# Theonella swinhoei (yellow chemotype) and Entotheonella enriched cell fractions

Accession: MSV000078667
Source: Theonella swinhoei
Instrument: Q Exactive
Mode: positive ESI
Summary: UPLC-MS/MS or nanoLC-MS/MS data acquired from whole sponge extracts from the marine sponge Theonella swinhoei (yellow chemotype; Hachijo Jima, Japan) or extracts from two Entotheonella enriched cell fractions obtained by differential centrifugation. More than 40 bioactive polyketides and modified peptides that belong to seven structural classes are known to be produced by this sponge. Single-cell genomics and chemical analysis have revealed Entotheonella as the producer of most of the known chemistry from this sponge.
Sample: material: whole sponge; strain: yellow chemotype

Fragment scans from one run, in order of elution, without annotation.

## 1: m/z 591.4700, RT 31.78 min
{129.0547, 13}
{129.0911, 8}
{130.0582, 1}
{147.0652, 2}
{157.0859, 100}
{158.0892, 11}
{159.0911, 1}
{175.0965, 24}
{175.1309, 1}
{176.0997, 2}
{239.0947, 3}
{241.1798, 2}
{268.9780, 1}
{285.0093, 9}
{287.2213, 3}
{299.0611, 3}
{309.2030, 6}
{309.2781, 3}
{310.2065, 1}
{355.0695, 5}
{418.9968, 1}

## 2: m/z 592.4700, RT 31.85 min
{129.0548, 12}
{129.0911, 9}
{130.0583, 1}
{147.0653, 1}
{157.0860, 100}
{158.0892, 13}
{159.0910, 1}
{175.0965, 20}
{176.0997, 3}
{239.0949, 3}
{241.1793, 1}
{268.9772, 1}
{285.0094, 8}
{286.0096, 2}
{287.2213, 2}
{299.0608, 3}
{309.2027, 2}
{309.2791, 1}
{355.0694, 4}
{356.0711, 1}

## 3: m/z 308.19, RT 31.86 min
{71.0862, 5}
{149.0232, 100}
{150.0266, 10}
{177.0545, 15}
{178.0578, 2}

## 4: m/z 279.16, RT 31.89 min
{69.0706, 2}
{71.0863, 1}
{72.9378, 2}
{81.0008, 2}
{81.0704, 2}
{83.0861, 2}
{89.9404, 2}
{90.9482, 3}
{95.0860, 3}
{97.1016, 2}
{107.9508, 1}
{109.0320, 2}
{109.1015, 2}
{116.9636, 2}
{118.9428, 18}
{123.1171, 1}
{130.9791, 1}
{131.9870, 2}
{136.9532, 13}
{148.9898, 2}
{149.0233, 69}
{150.0266, 7}
{151.9767, 1}
{158.9944, 2}
{160.9894, 46}
{161.9919, 3}
{167.0336, 1}
{177.0048, 5}
{179.0000, 100}
{180.0025, 6}
{191.0002, 1}
{197.0106, 3}
{219.0478, 1}
{230.8679, 2}
{245.2265, 1}
{263.2366, 2}

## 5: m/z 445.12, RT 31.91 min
{115.9557, 3}
{116.9636, 5}
{117.0912, 3}
{133.9661, 3}
{149.0449, 11}
{157.0837, 3}
{158.0024, 13}
{167.0554, 12}
{172.0182, 3}
{187.9766, 3}
{201.9918, 5}
{202.0287, 21}
{205.9871, 3}
{216.0443, 4}
{225.0417, 6}
{245.0311, 6}
{245.9820, 5}
{246.0275, 5}
{247.0262, 100}
{248.0294, 9}
{265.0369, 11}
{274.0128, 33}
{275.0209, 44}
{276.0237, 5}
{288.0288, 3}
{288.0650, 12}
{292.0239, 10}
{303.1249, 5}
{306.0746, 7}
{310.1592, 3}
{329.1747, 4}
{342.9971, 4}
{359.0283, 27}
{360.0294, 8}
{361.0267, 6}
{387.1465, 8}

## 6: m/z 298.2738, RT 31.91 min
{55.0551, 28}
{57.0707, 85}
{67.0550, 38}
{69.0706, 97}
{71.0863, 74}
{81.0705, 85}
{83.0861, 100}
{85.1018, 37}
{89.0603, 41}
{93.0704, 23}
{95.0861, 98}
{97.0653, 21}
{97.1017, 91}
{100.0762, 20}
{107.0859, 25}
{109.1016, 64}
{111.0808, 20}
{111.1172, 37}
{114.0917, 21}
{119.0857, 13}
{121.1015, 37}
{123.1170, 30}
{125.0964, 14}
{133.0862, 14}
{133.1014, 16}
{135.1170, 35}
{137.1326, 14}
{147.1168, 14}
{149.1326, 23}
{163.1482, 15}
{230.8679, 17}
{247.2414, 13}
{280.9046, 12}
{282.2798, 12}
{283.0299, 40}
{284.0300, 12}

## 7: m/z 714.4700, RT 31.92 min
{149.0234, 44}
{157.1222, 8}
{175.1332, 17}
{177.0551, 6}
{227.2006, 30}
{233.1742, 7}
{240.0804, 6}
{246.0300, 16}
{247.0263, 25}
{254.0967, 6}
{255.2319, 63}
{256.2350, 14}
{268.1120, 5}
{283.2628, 22}
{308.1419, 11}
{310.1587, 36}
{311.1643, 19}
{312.1709, 5}
{313.2735, 63}
{314.1534, 13}
{314.2769, 14}
{329.1772, 62}
{330.1813, 10}
{347.1880, 22}
{381.3510, 7}
{385.2043, 6}
{399.3625, 18}
{400.3635, 6}
{402.2050, 7}
{403.2142, 7}
{428.3886, 27}
{429.3922, 9}
{439.2121, 6}
{483.2581, 8}
{485.2560, 100}
{597.3810, 24}

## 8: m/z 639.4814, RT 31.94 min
{57.0343, 2}
{57.0708, 6}
{59.0500, 10}
{69.0706, 2}
{71.0862, 5}
{81.0705, 2}
{87.0446, 3}
{89.0603, 8}
{90.0554, 2}
{95.0861, 3}
{101.0601, 2}
{109.1015, 2}
{111.0444, 4}
{113.0599, 2}
{129.0551, 2}
{133.0857, 2}
{149.0234, 13}
{157.0861, 10}
{171.1381, 6}
{175.0965, 2}
{197.0788, 3}
{227.2012, 2}
{255.2321, 2}
{283.2627, 2}
{309.2035, 100}
{310.2069, 18}
{311.2081, 2}

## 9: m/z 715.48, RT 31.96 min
{149.0234, 63}
{150.0268, 7}
{157.1221, 9}
{175.1328, 16}
{177.0546, 9}
{226.0647, 6}
{227.2005, 42}
{240.0808, 7}
{246.0300, 23}
{247.0263, 34}
{254.0957, 7}
{255.2317, 45}
{256.2351, 12}
{268.1118, 7}
{274.0235, 5}
{283.2634, 19}
{308.1415, 9}
{309.1494, 6}
{310.1587, 40}
{311.1650, 16}
{313.2733, 58}
{314.1534, 15}
{314.2760, 15}
{329.1768, 64}
{330.1805, 12}
{347.1878, 27}
{385.2019, 6}
{399.3633, 12}
{402.2061, 6}
{403.2128, 7}
{428.3890, 21}
{439.2140, 6}
{485.2561, 100}
{486.2589, 27}
{597.3821, 23}
{598.3848, 9}

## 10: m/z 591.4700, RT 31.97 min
{129.0548, 12}
{129.0911, 8}
{147.0651, 1}
{149.0235, 1}
{157.0860, 100}
{158.0893, 10}
{159.0907, 1}
{175.0965, 20}
{176.0998, 2}
{239.0946, 1}
{241.1798, 2}
{285.0096, 4}
{287.2212, 3}
{299.0613, 2}
{309.2036, 3}
{309.2785, 1}
{355.0691, 2}

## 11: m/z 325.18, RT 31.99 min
{71.0863, 2}
{89.0603, 1}
{98.9847, 100}
{149.0233, 38}
{150.0266, 4}
{174.9922, 14}
{177.0546, 10}
{178.0580, 1}

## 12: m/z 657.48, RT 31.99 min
{149.0233, 71}
{150.0267, 19}
{151.0284, 2}
{157.0859, 1}
{157.1223, 2}
{175.1328, 4}
{177.0546, 24}
{178.0581, 8}
{195.0650, 4}
{195.0838, 2}
{196.0685, 2}
{217.0471, 12}
{227.2003, 12}
{228.2031, 2}
{231.0540, 1}
{233.1746, 1}
{255.2319, 2}
{299.0608, 1}
{313.2737, 2}
{329.1720, 100}
{353.2655, 5}
{358.1943, 2}
{389.1609, 1}
{429.2318, 2}
{430.2224, 1}

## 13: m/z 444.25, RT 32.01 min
{116.9636, 8}
{117.0912, 8}
{128.9635, 5}
{129.9715, 5}
{149.0449, 17}
{151.9767, 6}
{157.0836, 6}
{158.0024, 12}
{167.0554, 38}
{175.9768, 6}
{202.0285, 20}
{205.9866, 18}
{212.0500, 5}
{216.0449, 5}
{225.0426, 16}
{226.0654, 6}
{240.0803, 6}
{245.0301, 7}
{245.9814, 6}
{246.0313, 5}
{247.0261, 100}
{265.0367, 12}
{274.0129, 36}
{275.0209, 45}
{288.0652, 15}
{292.0237, 11}
{306.0753, 7}
{310.1581, 7}
{324.9866, 7}
{329.1771, 13}
{341.0174, 6}
{342.9971, 13}
{347.1891, 7}
{359.0281, 98}
{360.0289, 31}
{387.1465, 9}

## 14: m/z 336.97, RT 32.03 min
{71.0863, 10}
{81.0704, 3}
{83.0861, 3}
{85.1018, 3}
{87.0445, 2}
{89.0602, 5}
{95.0860, 4}
{97.1017, 3}
{109.1015, 4}
{111.1171, 2}
{123.1171, 2}
{127.1119, 2}
{149.0233, 100}
{150.0266, 11}
{151.0963, 2}
{157.0861, 2}
{171.1380, 3}
{177.0545, 3}
{208.8831, 3}
{218.8667, 3}
{222.8986, 3}
{226.8933, 6}
{234.8826, 3}
{235.0622, 2}
{236.8777, 37}
{237.8792, 3}
{240.9090, 6}
{246.0303, 2}
{252.8927, 5}
{253.8803, 10}
{254.8882, 56}
{255.8895, 4}
{295.9271, 15}
{296.9318, 3}
{308.9000, 2}
{313.2732, 3}

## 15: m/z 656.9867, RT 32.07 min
{95.0859, 1}
{97.0654, 1}
{98.9846, 1}
{99.0809, 2}
{103.0759, 1}
{109.1014, 1}
{113.0599, 2}
{115.0756, 4}
{117.0913, 7}
{121.0288, 1}
{133.0860, 2}
{149.0233, 100}
{150.0267, 15}
{151.0285, 2}
{157.1224, 1}
{175.1329, 2}
{177.0546, 34}
{178.0578, 6}
{195.0653, 6}
{195.0838, 2}
{217.0470, 4}
{227.2005, 9}
{228.2043, 2}
{255.2322, 1}
{313.2736, 2}
{329.1720, 26}
{353.2660, 1}

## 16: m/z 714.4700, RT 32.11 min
{149.0233, 34}
{157.1226, 6}
{175.1329, 9}
{185.9969, 6}
{198.0343, 3}
{210.0335, 3}
{212.0492, 10}
{226.0641, 11}
{227.2005, 18}
{240.0805, 17}
{242.0598, 3}
{254.0958, 13}
{255.2315, 51}
{256.2352, 13}
{257.2462, 3}
{266.1683, 6}
{268.1119, 10}
{283.2622, 12}
{308.1409, 14}
{309.1484, 8}
{310.1583, 80}
{311.1629, 27}
{312.1733, 6}
{313.2732, 100}
{314.2773, 20}
{329.1770, 75}
{330.1797, 14}
{342.1489, 3}
{347.1870, 31}
{348.1918, 7}
{358.2132, 7}
{385.2015, 11}
{402.2078, 9}
{403.2131, 12}
{419.1169, 6}
{485.2558, 9}

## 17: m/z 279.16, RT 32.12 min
{69.0706, 2}
{72.9378, 2}
{81.0009, 2}
{81.0705, 2}
{83.0862, 2}
{89.9404, 1}
{90.9482, 3}
{95.0860, 3}
{97.1018, 2}
{107.9508, 1}
{109.0319, 2}
{109.1015, 2}
{116.9636, 2}
{118.9428, 18}
{123.1170, 1}
{130.9790, 1}
{131.9506, 1}
{131.9871, 2}
{134.9740, 1}
{136.9532, 13}
{148.9899, 2}
{149.0233, 61}
{150.0267, 5}
{151.9767, 1}
{158.9944, 2}
{160.9895, 46}
{161.9916, 2}
{177.0050, 5}
{179.0001, 100}
{180.0025, 6}
{191.0002, 1}
{197.0108, 3}
{219.0482, 2}
{230.8683, 1}
{245.2263, 1}
{263.2365, 2}

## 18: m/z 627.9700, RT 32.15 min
{133.0860, 5}
{135.1169, 2}
{149.0234, 100}
{149.1326, 2}
{157.0860, 2}
{157.1225, 3}
{171.1383, 1}
{175.1330, 4}
{177.0547, 43}
{195.0654, 9}
{223.0633, 3}
{227.2005, 56}
{228.2039, 8}
{233.1745, 2}
{239.2370, 3}
{247.2420, 5}
{255.2317, 40}
{256.2350, 15}
{257.2399, 2}
{265.2523, 5}
{282.2789, 17}
{283.2626, 20}
{284.2663, 4}
{285.0091, 4}
{299.0617, 5}
{300.0631, 1}
{307.2627, 2}
{313.2736, 15}
{314.2772, 2}
{320.2551, 2}
{328.1824, 2}
{329.1759, 3}
{347.1902, 1}
{355.0697, 6}
{356.0703, 2}
{359.0280, 3}

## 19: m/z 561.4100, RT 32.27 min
{117.0913, 100}
{118.0949, 6}
{120.0812, 3}
{123.1172, 4}
{133.0859, 5}
{135.1169, 4}
{149.0238, 4}
{157.1222, 49}
{159.1378, 4}
{163.1476, 4}
{173.1172, 3}
{175.1328, 65}
{176.1361, 5}
{189.1025, 5}
{233.1747, 25}
{239.2357, 3}
{247.2418, 14}
{264.0648, 3}
{265.2527, 10}
{282.2785, 26}
{291.2169, 4}
{307.2620, 4}
{309.2264, 5}
{310.1586, 9}
{313.2023, 3}
{313.2729, 19}
{350.2591, 3}
{362.1350, 3}
{389.2496, 3}
{417.1375, 5}
{435.1518, 4}
{444.1653, 3}
{447.2906, 10}
{505.3364, 5}
{506.3403, 4}
{559.4379, 14}

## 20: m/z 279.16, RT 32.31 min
{67.0550, 1}
{69.0707, 2}
{72.9379, 2}
{81.0009, 2}
{81.0705, 3}
{83.0861, 2}
{89.9404, 1}
{90.9483, 2}
{95.0861, 3}
{97.1017, 2}
{107.9509, 2}
{109.0320, 2}
{109.1016, 3}
{116.9637, 2}
{118.9429, 17}
{123.1170, 2}
{130.9793, 1}
{131.9507, 1}
{131.9871, 2}
{135.1170, 1}
{136.9533, 13}
{148.9914, 2}
{149.0234, 80}
{150.0267, 8}
{151.9767, 1}
{158.9944, 2}
{160.9896, 43}
{161.9920, 2}
{177.0051, 5}
{179.0002, 100}
{180.0026, 6}
{197.0108, 3}
{219.0483, 2}
{230.8682, 1}
{245.2266, 2}
{263.2368, 2}

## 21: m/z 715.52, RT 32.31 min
{175.1331, 4}
{185.9975, 4}
{212.0498, 4}
{224.0494, 2}
{226.0646, 6}
{227.2007, 10}
{239.2368, 1}
{240.0808, 8}
{254.0962, 5}
{255.2316, 100}
{256.2352, 24}
{257.2440, 3}
{266.1683, 2}
{268.1118, 7}
{283.2622, 5}
{308.1419, 9}
{309.1478, 3}
{310.1584, 36}
{311.1631, 14}
{312.1700, 3}
{313.2735, 46}
{314.2769, 12}
{315.2783, 1}
{326.1527, 2}
{328.1808, 3}
{329.1771, 37}
{330.1807, 8}
{347.1875, 19}
{348.1899, 3}
{358.2156, 3}
{385.2033, 6}
{402.2052, 5}
{403.2122, 6}
{419.1176, 4}
{475.1435, 2}
{485.2542, 2}

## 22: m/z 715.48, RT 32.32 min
{149.0235, 3}
{175.1330, 3}
{185.9972, 3}
{198.0343, 1}
{212.0493, 4}
{226.0655, 6}
{227.2004, 11}
{239.2375, 2}
{240.0809, 9}
{254.0967, 7}
{255.2318, 100}
{256.2350, 22}
{257.2427, 2}
{266.0923, 2}
{266.1693, 2}
{268.1124, 5}
{283.2632, 5}
{306.1268, 3}
{308.1411, 6}
{309.1482, 3}
{310.1586, 37}
{311.1640, 18}
{312.1690, 2}
{313.2734, 52}
{314.2768, 9}
{328.1798, 2}
{329.1771, 40}
{330.1808, 9}
{347.1871, 17}
{348.1914, 6}
{358.2143, 3}
{385.2023, 5}
{402.2062, 4}
{403.2126, 5}
{404.2162, 2}
{419.1176, 3}

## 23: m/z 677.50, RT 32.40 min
{151.1481, 1}
{165.1640, 1}
{171.1380, 2}
{221.2264, 2}
{227.2006, 2}
{239.2369, 31}
{240.2402, 4}
{257.2474, 7}
{313.2735, 100}
{314.2766, 15}
{331.2844, 1}

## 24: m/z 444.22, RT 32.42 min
{113.9764, 5}
{114.0917, 5}
{115.9559, 5}
{117.0912, 6}
{128.9634, 5}
{129.9715, 7}
{131.9868, 4}
{133.9660, 5}
{149.0449, 20}
{151.9767, 7}
{167.0555, 46}
{175.9769, 9}
{185.9977, 4}
{205.9865, 18}
{212.0497, 7}
{223.0631, 4}
{225.0428, 15}
{226.0653, 9}
{240.0806, 9}
{247.0258, 4}
{254.0966, 8}
{268.1121, 6}
{308.1425, 7}
{310.1583, 13}
{311.1639, 6}
{312.1732, 4}
{313.2731, 7}
{324.9861, 8}
{329.1770, 26}
{330.1809, 5}
{341.0165, 8}
{342.9968, 15}
{343.9969, 4}
{347.1877, 12}
{359.0282, 100}
{360.0287, 34}

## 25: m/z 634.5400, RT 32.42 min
{133.0860, 3}
{157.0863, 7}
{171.1380, 80}
{172.1414, 7}
{175.0966, 2}
{199.1692, 4}
{227.2006, 100}
{228.2040, 12}
{299.0629, 1}
{304.2614, 7}
{305.2652, 2}
{309.2789, 10}
{310.2821, 2}
{313.2744, 3}
{329.1761, 1}
{353.2661, 25}
{354.2697, 6}
{502.4254, 5}
{503.4297, 2}

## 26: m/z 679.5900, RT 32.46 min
{151.1482, 2}
{165.1639, 1}
{171.1380, 7}
{175.1331, 1}
{221.2263, 3}
{227.2005, 9}
{228.2043, 1}
{231.1429, 3}
{239.2369, 31}
{240.2402, 7}
{257.2473, 8}
{258.2506, 2}
{309.2785, 2}
{313.2735, 100}
{314.2769, 27}
{315.2802, 3}
{331.2834, 1}
{350.2570, 4}
{350.7588, 2}
{387.2416, 1}

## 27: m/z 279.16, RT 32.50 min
{67.0550, 1}
{69.0706, 2}
{72.9378, 2}
{81.0009, 2}
{81.0705, 3}
{83.0862, 2}
{89.9404, 1}
{90.9483, 3}
{95.0861, 4}
{97.1017, 2}
{107.9508, 1}
{109.0320, 2}
{109.1016, 3}
{116.9635, 2}
{118.9428, 18}
{121.1014, 1}
{123.1170, 2}
{130.9792, 1}
{131.9870, 2}
{135.1169, 1}
{136.9532, 12}
{148.9899, 1}
{149.0233, 66}
{150.0267, 6}
{158.9942, 2}
{160.9895, 45}
{161.9923, 2}
{167.0343, 1}
{177.0049, 4}
{179.0001, 100}
{180.0026, 6}
{197.0109, 3}
{219.0476, 2}
{230.8682, 1}
{245.2262, 2}
{263.2368, 2}

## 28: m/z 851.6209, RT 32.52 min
{118.0949, 7}
{123.1173, 9}
{133.0861, 17}
{149.0236, 4}
{157.1225, 40}
{159.1380, 7}
{168.0692, 5}
{173.0598, 7}
{175.1330, 56}
{176.1365, 6}
{179.1066, 4}
{195.0833, 6}
{227.2004, 5}
{233.1750, 14}
{238.0248, 6}
{239.2373, 19}
{257.2469, 5}
{299.0602, 8}
{309.1488, 3}
{309.2270, 4}
{310.1580, 10}
{311.1657, 6}
{313.2736, 100}
{314.2768, 16}
{328.1806, 11}
{329.1777, 26}
{330.1792, 6}
{342.1499, 4}
{347.1881, 14}
{384.2065, 6}
{385.2032, 9}
{402.2163, 27}
{403.2155, 21}
{405.2153, 10}
{458.2421, 4}
{461.2380, 5}

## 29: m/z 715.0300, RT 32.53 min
{149.0233, 3}
{157.1222, 3}
{175.1328, 9}
{185.9974, 6}
{212.0494, 7}
{226.0649, 13}
{227.2006, 27}
{239.2358, 3}
{240.0806, 18}
{254.0956, 10}
{255.2317, 62}
{256.2344, 12}
{257.2461, 3}
{268.1110, 11}
{283.2633, 13}
{308.1418, 17}
{309.1486, 6}
{310.1588, 76}
{311.1647, 28}
{312.1716, 7}
{313.2736, 100}
{313.3106, 3}
{314.2776, 20}
{327.1588, 3}
{329.1773, 78}
{330.1810, 16}
{331.1811, 3}
{342.1484, 6}
{347.1877, 34}
{348.1897, 8}
{358.2148, 6}
{385.2004, 12}
{402.2043, 11}
{403.2116, 12}
{419.1172, 9}
{475.1448, 3}

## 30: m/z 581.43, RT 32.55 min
{123.1174, 1}
{133.0860, 5}
{157.1220, 2}
{167.0930, 1}
{171.1379, 6}
{173.0597, 1}
{175.1330, 5}
{189.1027, 2}
{199.1694, 1}
{233.1748, 2}
{239.2369, 1}
{251.1593, 2}
{253.1404, 2}
{255.2317, 100}
{256.2352, 18}
{257.2393, 1}
{264.0654, 2}
{283.2629, 29}
{284.2663, 5}
{299.0620, 2}
{304.0963, 1}
{313.2032, 1}
{313.2733, 7}
{329.1764, 2}
{340.3203, 5}
{362.1395, 1}
{402.2174, 1}
{403.2159, 1}
{405.2133, 2}
{416.1486, 2}
{495.8349, 4}
{496.8380, 2}
{581.4312, 5}

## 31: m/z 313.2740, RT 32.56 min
{55.0551, 13}
{57.0343, 27}
{57.0707, 94}
{66.9896, 3}
{67.0551, 18}
{69.0706, 29}
{71.0863, 100}
{81.0705, 41}
{83.0861, 30}
{85.1017, 52}
{89.0598, 5}
{91.0548, 36}
{92.0378, 4}
{95.0859, 52}
{97.0651, 4}
{97.1017, 15}
{107.0857, 4}
{109.1016, 32}
{111.1170, 4}
{116.1349, 4}
{123.1171, 14}
{123.9422, 3}
{149.0230, 5}
{313.2735, 19}

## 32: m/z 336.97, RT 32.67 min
{71.0863, 6}
{81.0705, 3}
{83.0861, 3}
{85.1018, 3}
{87.0446, 1}
{89.0603, 4}
{95.0860, 4}
{97.1017, 3}
{109.1015, 3}
{111.1173, 1}
{121.1015, 1}
{123.1169, 2}
{135.1169, 1}
{149.0234, 100}
{149.1325, 1}
{150.0266, 11}
{151.0963, 1}
{171.1380, 3}
{208.8833, 2}
{218.8669, 2}
{222.8988, 3}
{226.8936, 4}
{234.8822, 2}
{235.0621, 1}
{236.8778, 29}
{237.8794, 2}
{240.9091, 5}
{250.2527, 1}
{252.8931, 4}
{253.8802, 7}
{254.8883, 43}
{255.8899, 3}
{277.1093, 1}
{295.9272, 11}
{296.9311, 2}
{308.9000, 2}

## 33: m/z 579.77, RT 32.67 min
{123.1174, 1}
{133.0860, 4}
{157.1223, 6}
{159.1381, 1}
{167.0558, 2}
{167.0929, 2}
{171.1380, 11}
{172.1415, 2}
{175.1330, 14}
{176.1361, 1}
{177.1121, 1}
{189.1018, 2}
{199.1693, 2}
{233.1747, 6}
{245.2263, 2}
{251.1588, 1}
{255.2317, 100}
{256.2344, 1}
{263.2365, 1}
{264.0646, 1}
{283.2629, 3}
{295.1436, 1}
{299.0609, 2}
{304.0979, 1}
{309.2273, 1}
{313.2732, 3}
{329.1783, 1}
{367.2690, 1}
{447.2919, 1}
{477.8226, 1}
{495.8335, 5}
{496.8349, 2}
{505.3296, 2}
{563.3759, 1}

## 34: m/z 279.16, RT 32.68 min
{67.0549, 2}
{69.0706, 3}
{72.9378, 2}
{81.0008, 2}
{81.0705, 4}
{83.0861, 3}
{89.9404, 2}
{90.9482, 3}
{95.0860, 5}
{97.1016, 3}
{107.9507, 2}
{109.0320, 2}
{109.1016, 4}
{116.9636, 2}
{118.9428, 19}
{121.1015, 2}
{123.1170, 2}
{130.9792, 2}
{131.9870, 2}
{135.1170, 1}
{136.9532, 13}
{149.0233, 75}
{150.0266, 7}
{158.9942, 2}
{160.9894, 47}
{161.9921, 2}
{167.0338, 2}
{177.0049, 5}
{179.0000, 100}
{180.0026, 6}
{191.0004, 1}
{197.0107, 3}
{219.0478, 2}
{230.8678, 2}
{245.2263, 3}
{263.2365, 3}

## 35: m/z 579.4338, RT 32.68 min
{120.0813, 1}
{133.0860, 4}
{157.1223, 7}
{167.0558, 2}
{167.0928, 2}
{171.1380, 12}
{172.1413, 1}
{175.1330, 13}
{176.1362, 2}
{189.1024, 2}
{199.1690, 2}
{233.1744, 5}
{255.2317, 100}
{264.0655, 1}
{283.2627, 1}
{285.0101, 2}
{295.1442, 1}
{299.0616, 3}
{313.2735, 4}
{355.0697, 1}
{389.2494, 1}
{418.9949, 2}
{447.2931, 1}
{477.8230, 1}
{495.8336, 4}
{496.8326, 3}
{563.3760, 1}
{575.4335, 1}

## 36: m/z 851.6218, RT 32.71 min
{118.0949, 12}
{133.0863, 9}
{154.0283, 2}
{157.1224, 61}
{158.1260, 4}
{159.1381, 10}
{168.0679, 2}
{173.0596, 3}
{173.1169, 3}
{175.1329, 100}
{176.1363, 12}
{177.1630, 2}
{179.8654, 2}
{215.1651, 2}
{233.1744, 19}
{234.1783, 2}
{251.1850, 5}
{285.0073, 3}
{291.2154, 3}
{313.2743, 16}
{329.1761, 3}
{347.1880, 3}
{367.2641, 3}
{382.7969, 3}
{402.2183, 3}
{441.1800, 3}
{505.3562, 3}

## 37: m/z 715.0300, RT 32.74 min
{149.0231, 3}
{157.1225, 8}
{175.1331, 17}
{185.9974, 8}
{212.0496, 8}
{226.0649, 11}
{227.2005, 38}
{233.1737, 3}
{240.0813, 15}
{242.0585, 4}
{254.0962, 13}
{255.2315, 24}
{256.0757, 4}
{256.2340, 5}
{257.2472, 3}
{268.1122, 10}
{283.2632, 23}
{284.2657, 3}
{308.1413, 16}
{309.1484, 7}
{310.1584, 69}
{311.1637, 24}
{312.1702, 9}
{313.2733, 100}
{314.2774, 21}
{329.1772, 79}
{330.1800, 17}
{346.1945, 3}
{347.1875, 41}
{348.1902, 8}
{358.2146, 10}
{365.1976, 3}
{385.2022, 3}
{402.2054, 12}
{403.2137, 13}
{404.2189, 4}

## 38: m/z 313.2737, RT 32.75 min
{55.0551, 7}
{57.0343, 26}
{57.0707, 100}
{67.0550, 18}
{69.0707, 30}
{71.0863, 84}
{72.0897, 3}
{81.0706, 31}
{83.0862, 34}
{85.0652, 3}
{85.1017, 51}
{89.0603, 5}
{91.0548, 39}
{95.0860, 57}
{97.1016, 19}
{103.0758, 6}
{107.0857, 4}
{107.8525, 3}
{109.1017, 28}
{116.0534, 3}
{121.1013, 7}
{123.1167, 13}
{133.1018, 3}
{147.1174, 3}
{149.0234, 13}
{159.1169, 6}
{171.9867, 3}
{221.2261, 3}
{225.0437, 6}
{285.8258, 3}
{313.2746, 22}

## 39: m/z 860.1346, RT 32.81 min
{122.8732, 2}
{123.1177, 3}
{131.0489, 2}
{133.0861, 7}
{157.1224, 59}
{158.1261, 3}
{159.1381, 7}
{173.0598, 3}
{173.1168, 5}
{175.1329, 100}
{176.1366, 7}
{193.1448, 3}
{194.0728, 3}
{195.0817, 9}
{233.1746, 43}
{234.1790, 4}
{251.1861, 4}
{254.9693, 3}
{290.9467, 4}
{291.2152, 4}
{292.0952, 4}
{292.9478, 4}
{309.2271, 4}
{310.1593, 4}
{313.2736, 16}
{313.9804, 4}
{329.1802, 4}
{435.4953, 4}
{650.3907, 4}
{801.3706, 7}

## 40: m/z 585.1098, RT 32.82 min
{133.0861, 9}
{157.0861, 18}
{157.1223, 9}
{167.0929, 14}
{173.0719, 15}
{174.0720, 10}
{175.0968, 6}
{175.1331, 19}
{184.0734, 8}
{202.0927, 11}
{203.0931, 9}
{227.2006, 100}
{228.2039, 20}
{231.1140, 10}
{232.1140, 8}
{233.1743, 8}
{255.2319, 8}
{256.2358, 7}
{256.2632, 78}
{257.2379, 5}
{257.2669, 13}
{260.1352, 6}
{264.0652, 16}
{283.2623, 9}
{284.2661, 10}
{304.0971, 14}
{304.2611, 21}
{305.1038, 9}
{305.2657, 5}
{313.2734, 10}
{362.1390, 24}
{363.1434, 8}
{420.1859, 8}
{421.1898, 5}
{439.3940, 8}
{537.2749, 5}
